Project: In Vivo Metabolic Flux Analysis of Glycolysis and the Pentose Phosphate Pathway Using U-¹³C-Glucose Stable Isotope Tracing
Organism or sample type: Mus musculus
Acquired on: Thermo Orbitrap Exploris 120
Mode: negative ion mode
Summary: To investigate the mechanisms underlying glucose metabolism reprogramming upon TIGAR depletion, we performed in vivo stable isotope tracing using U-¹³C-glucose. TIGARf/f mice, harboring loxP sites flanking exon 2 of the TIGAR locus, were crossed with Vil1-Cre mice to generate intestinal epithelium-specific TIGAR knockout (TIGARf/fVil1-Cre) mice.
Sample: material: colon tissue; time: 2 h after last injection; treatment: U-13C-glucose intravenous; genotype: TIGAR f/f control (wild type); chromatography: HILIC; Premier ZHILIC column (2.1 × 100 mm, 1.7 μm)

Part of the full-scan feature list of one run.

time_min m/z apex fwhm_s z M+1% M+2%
3.62 376.987 2.2e5 6 - - -
3.63 202.026 7.0e5 11 - - -
3.63 265.148 2.8e5 5 1 14 -
3.63 141.017 1.3e6 1 - - -
3.63 191.984 5.4e5 9 1 8 -
3.63 283.029 2.2e5 5 - - -
3.63 194.906 8.2e5 4 - - -
3.63 116.973 5.4e5 4 - - -
3.65 142.999 5.2e5 1 - - -
3.65 88.040 3.5e5 6 - - -
3.65 129.019 5.4e5 2 - - -
3.65 300.040 2.6e5 3 - - -
3.65 215.033 2.6e5 1 1 17 32
3.65 239.077 2.5e5 2 1 13 -
3.65 154.947 2.4e5 4 - - -
3.66 441.203 4.3e5 8 1 27 -
3.66 132.946 3.5e5 2 - - -
3.66 110.985 3.5e5 2 - - -
3.66 137.036 2.3e5 2 - - -
3.66 92.034 9.2e5 2 - - -
3.66 396.218 3.3e5 2 1 22 -
3.66 119.017 2.7e5 2 - - -
3.66 71.014 2.6e5 2 - - -
3.67 208.119 1.6e6 1 1 9 -
3.67 204.124 4.6e5 2 - - -
3.67 134.047 3.4e5 7 - - -
3.67 141.017 2.0e6 2 - - -
3.68 528.907 4.7e5 9 - - -
3.68 328.901 2.4e5 6 - - -
3.69 332.953 5.0e5 11 - - -
3.69 396.979 9.8e5 8 - - -
3.69 495.959 2.3e5 7 - - -
3.70 529.905 1.1e6 8 1 23 25
3.70 408.911 3.6e5 11 - - -
3.70 496.954 3.3e5 7 1 17 -
3.70 506.888 2.8e5 10 - - -
3.70 728.879 2.2e5 8 1 28 -
3.70 747.855 9.5e5 3 - - -
3.70 686.811 8.2e5 9 - - -
3.70 552.894 8.1e5 4 - - -
3.70 71.875 7.9e5 4 - - -
3.70 1040.782 7.3e5 4 1 24 -
3.70 884.763 4.5e5 8 1 17 -
3.70 982.740 3.7e5 7 1 33 44
3.70 430.930 3.3e5 9 - - -
3.70 651.875 2.4e5 3 - - -
3.70 749.853 2.4e5 2 - - -
3.70 590.832 2.3e5 11 - - -
3.70 93.648 2.3e5 3 - - -
3.70 82.984 2.2e5 3 - - -
3.71 201.071 6.0e5 3 - - -
3.71 944.803 5.4e5 3 1 25 -
3.71 943.808 3.8e5 3 - - -
3.71 142.975 3.7e5 6 - - -
3.72 650.872 1.3e6 4 - - -
3.72 748.849 1.1e6 3 - - -
3.72 1038.783 9.9e5 4 1 45 -
3.72 356.941 8.1e5 4 1 17 -
3.72 882.765 6.5e5 7 1 27 -
3.72 72.098 3.5e5 4 - - -
3.72 338.929 2.8e5 6 - - -
3.72 942.805 1.6e6 4 - - -
3.72 203.087 1.3e6 4 - - -
3.72 843.833 1.2e6 4 - - -
3.72 454.918 9.3e5 4 1 11 -
3.72 82.762 4.4e5 4 - - -
3.72 203.082 3.2e5 3 - - -
3.72 1042.781 2.7e5 2 - - -
3.72 301.000 2.7e5 8 - - -
3.72 627.881 2.2e5 6 - - -
3.74 980.741 5.2e5 6 - - -
3.74 588.834 4.6e5 11 - - -
3.74 310.934 3.9e5 10 - - -
3.74 398.977 3.2e5 7 - - -
3.74 604.865 2.5e5 10 - - -
3.74 431.928 1.1e6 9 - - -
3.74 333.951 8.8e5 11 1 8 -
3.75 299.003 9.5e5 9 - - -
3.75 494.957 8.2e5 8 - - -
3.75 784.788 6.9e5 9 1 24 66
3.75 630.902 4.2e5 8 1 16 37
3.76 158.996 2.9e5 1 - - -
3.76 85.004 4.5e5 1 - - -
3.77 532.925 3.8e5 9 - - -
3.77 336.971 8.0e5 9 - - -
3.77 434.948 6.3e5 9 - - -
3.77 88.040 4.7e5 2 - - -
3.77 223.082 4.2e5 2 - - -
3.77 688.809 3.9e5 11 - - -
3.77 168.989 3.9e5 5 - - -
3.78 238.994 4.3e5 10 1 10 -
3.79 88.040 9.3e5 2 - - -
3.79 186.017 2.3e5 3 - - -
3.80 119.017 2.9e5 2 - - -
3.81 164.093 2.6e5 3 - - -
3.81 221.031 3.4e5 4 - - -
3.83 115.051 2.2e5 3 - - -
3.83 208.119 1.8e6 5 1 11 -
3.83 204.124 5.2e5 7 - - -
3.84 164.093 2.3e5 3 - - -
3.84 211.082 2.8e5 2 - - -
3.86 102.056 3.5e5 3 1 6 -
3.86 116.929 3.1e5 3 - - -
3.86 87.009 2.6e5 3 - - -
3.86 158.939 2.5e5 2 - - -
3.86 134.047 3.5e5 13 - - -
3.86 396.218 3.6e5 13 1 27 -
3.87 88.040 3.0e5 2 - - -
3.87 201.124 2.8e5 4 1 12 -
3.87 179.056 2.4e5 8 - - -
3.88 132.946 2.3e5 6 - - -
3.88 242.044 8.2e5 4 1 6 -
3.88 173.057 6.7e5 3 - - -
3.89 158.939 3.7e5 2 - - -
3.89 236.971 1.4e6 17 - - -
3.89 168.989 3.5e5 2 - - -
3.90 137.036 2.3e5 11 - - -
3.91 166.029 1.0e6 2 1 4 -
3.91 283.068 2.7e5 3 - - -
3.91 112.052 6.1e5 14 - - -
3.92 179.056 7.6e5 2 - - -
3.92 158.939 4.7e5 2 - - -
3.92 172.958 2.6e5 6 - - -
3.92 129.019 1.0e6 2 1 7 -
3.92 146.082 2.7e5 1 - - -
3.93 168.989 3.5e5 4 - - -
3.93 154.947 3.2e5 8 - - -
3.93 75.009 2.7e5 3 - - -
3.93 99.009 2.4e5 2 - - -
3.93 238.969 2.2e5 15 - - -
3.93 116.929 1.2e6 4 - - -
3.93 139.051 2.1e5 1 - - -
3.94 350.109 1.4e6 6 1 22 8
3.94 142.999 9.0e5 4 1 6 -
3.94 87.009 7.0e5 6 - - -
3.94 173.009 6.4e5 2 - - -
3.94 108.029 5.9e5 2 - - -
3.95 300.040 1.5e6 3 1 10 4
3.95 88.040 2.9e5 5 - - -
3.95 190.986 2.2e5 17 - - -
3.95 130.051 5.0e5 1 - - -
3.95 147.030 3.9e5 3 - - -
3.96 146.082 1.2e6 3 1 7 -
3.96 173.009 6.2e5 1 1 9 -
3.96 168.024 5.9e5 1 - - -
3.96 191.020 4.4e5 5 - - -
3.96 182.057 3.1e5 3 1 10 -
3.96 85.029 2.6e5 9 - - -
3.96 129.019 1.0e6 4 - - -
3.96 139.051 7.3e5 2 1 8 -
3.96 220.119 3.6e5 3 1 17 -
3.96 185.076 2.2e5 4 - - -
3.97 149.046 4.6e5 3 - - -
3.97 130.051 7.5e5 2 1 7 -
3.98 168.018 3.8e5 2 - - -
3.98 126.003 3.2e5 1 - - -
3.98 166.013 2.8e5 3 - - -
3.98 182.032 2.8e5 2 - - -
3.99 116.929 1.7e6 2 - - -
3.99 226.996 3.9e5 5 - - -
3.99 79.957 6.4e5 1 - - -
3.99 158.939 6.2e5 6 - - -
3.99 221.984 3.3e5 2 - - -
4.00 194.906 5.7e5 3 - - -
4.00 245.013 1.7e6 4 1 10 6
4.00 271.004 1.7e6 2 1 6 9
4.00 335.049 1.6e6 2 1 18 -
4.00 183.066 9.6e5 4 - - -
4.00 168.018 7.4e5 2 1 9 -
4.00 384.930 2.1e5 1 - - -
4.00 115.004 7.6e5 2 - - -
4.00 592.927 7.3e5 1 1 62 63
4.00 574.964 5.0e5 1 - - -
4.00 341.916 3.8e5 2 - - -
4.00 266.019 3.2e5 4 - - -
4.00 300.967 3.1e5 4 1 15 -
4.00 364.963 2.6e5 4 - - -
4.00 558.976 2.2e5 1 - - -
4.01 89.024 2.0e6 3 - - -
4.01 116.929 1.3e6 5 - - -
4.01 71.014 8.8e5 2 1 7 -
4.01 537.007 8.7e5 2 - - -
4.01 396.006 7.4e5 4 1 18 27
4.01 267.946 4.2e5 1 - - -
4.01 331.013 2.8e5 3 - - -
4.01 264.952 2.1e5 2 - - -
4.01 787.037 5.5e5 2 1 26 39
4.01 411.992 4.7e5 2 - - -
4.01 912.051 3.6e5 2 1 24 40
4.01 243.932 2.8e5 2 - - -
4.01 432.950 2.2e5 3 - - -
4.02 430.954 1.5e6 3 - - -
4.02 226.929 1.2e6 3 - - -
4.02 805.998 2.5e5 2 1 58 -
4.02 554.971 2.3e5 3 - - -
4.02 244.939 1.5e6 3 1 6 -
4.02 126.012 1.4e6 1 - - -
4.02 205.922 1.2e6 1 - - -
4.02 136.892 7.9e5 2 - - -
4.02 365.961 4.2e5 3 - - -
